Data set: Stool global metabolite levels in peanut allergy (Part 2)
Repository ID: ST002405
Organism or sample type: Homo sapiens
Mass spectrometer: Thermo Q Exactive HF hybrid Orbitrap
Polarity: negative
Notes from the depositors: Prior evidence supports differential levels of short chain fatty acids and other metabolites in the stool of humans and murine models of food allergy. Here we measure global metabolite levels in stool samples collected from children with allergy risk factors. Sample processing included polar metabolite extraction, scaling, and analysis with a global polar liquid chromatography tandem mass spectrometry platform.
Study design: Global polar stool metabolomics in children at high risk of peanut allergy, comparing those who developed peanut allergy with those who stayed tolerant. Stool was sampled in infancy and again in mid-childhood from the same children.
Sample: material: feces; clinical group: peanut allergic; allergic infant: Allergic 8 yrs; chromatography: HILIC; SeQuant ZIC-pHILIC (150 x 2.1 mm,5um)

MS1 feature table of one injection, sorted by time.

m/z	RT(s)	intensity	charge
147.0657	514	9.5e4	-
141.7389	514	7.2e4	-
142.0503	514	6.4e4	-
255.1237	514	5.4e4	-
224.0924	514	5.4e4	-
203.0555	514	4.9e4	-
117.0548	514	4.6e4	-
185.0925	514	4.6e4	-
247.1185	515	1.1e5	-
177.0401	515	1.1e5	-
310.0622	515	1.1e5	-
400.1448	515	8.1e4	-
397.2227	515	7.5e4	-
275.1138	515	7.3e4	-
157.0609	515	6.5e4	-
214.1205	515	5.5e4	-
133.0499	515	4.9e4	-
89.0387	515	4.7e4	-
145.0612	515	4.4e4	-
93.0180	515	4.1e4	-
220.0823	516	1.6e5	-
277.1290	516	1.5e5	-
397.1863	516	1.4e5	1
170.0942	516	1.3e5	-
198.0892	516	1.3e5	2
325.0412	516	1.3e5	-
323.0301	516	1.0e5	-
272.0775	516	1.0e5	-
113.0235	516	9.8e4	-
213.1126	516	8.0e4	-
191.0184	516	7.4e4	-
197.0447	516	7.3e4	-
361.1138	516	6.8e4	-
242.0782	516	6.2e4	-
333.0958	516	5.4e4	-
121.0574	516	4.7e4	-
294.1194	516	4.6e4	-
199.1152	516	4.4e4	-
245.1028	516	4.3e4	-
160.0609	516	4.3e4	-
89.0081	516	4.2e4	-
187.0505	518	2.3e5	-
372.1155	518	1.5e5	-
261.1340	518	1.3e5	-
93.0277	518	1.2e5	-
115.0756	518	1.2e5	-
121.0287	518	1.1e5	-
341.1970	518	1.1e5	-
263.0772	518	1.1e5	-
198.0403	518	9.8e4	-
113.0598	518	9.4e4	-
261.0992	518	8.7e4	-
246.0979	518	8.5e4	-
188.0670	518	7.8e4	-
125.0349	518	7.1e4	-
395.0958	518	6.9e4	-
171.1386	518	6.6e4	-
115.0573	518	6.1e4	-
235.0397	518	5.8e4	-
157.0865	518	5.6e4	-
139.0392	518	5.4e4	-
286.0933	518	5.3e4	-
96.9764	518	4.6e4	-
323.1611	518	4.3e4	-
231.0505	519	1.3e5	-
231.1236	519	1.0e5	-
195.0293	519	9.3e4	-
125.0961	519	8.7e4	-
383.2072	519	8.7e4	-
225.0070	519	8.4e4	-
108.0194	519	6.8e4	-
279.0875	519	6.8e4	-
141.7389	519	6.4e4	-
427.2333	519	5.8e4	-
88.0394	519	5.6e4	-
429.2490	519	5.5e4	-
165.0551	519	5.2e4	-
80.0108	519	5.0e4	-
295.1028	519	4.5e4	-
214.0830	521	2.0e5	-
235.0082	521	1.8e5	-
111.0191	521	1.3e5	-
223.0819	521	1.3e5	-
191.0994	521	1.1e5	2
129.0549	521	8.4e4	-
173.0563	521	8.3e4	-
131.0901	521	7.9e4	-
345.0977	521	6.4e4	-
234.0880	521	6.1e4	-
150.5859	521	5.7e4	-
151.4668	521	5.7e4	-
220.1205	521	4.2e4	-
214.0214	522	2.4e5	-
187.0515	522	2.1e5	-
93.0280	522	1.3e5	-
384.2135	522	1.1e5	-
186.0767	522	1.0e5	-
96.9688	522	9.5e4	-
131.7352	522	9.2e4	-
125.0966	522	8.9e4	-
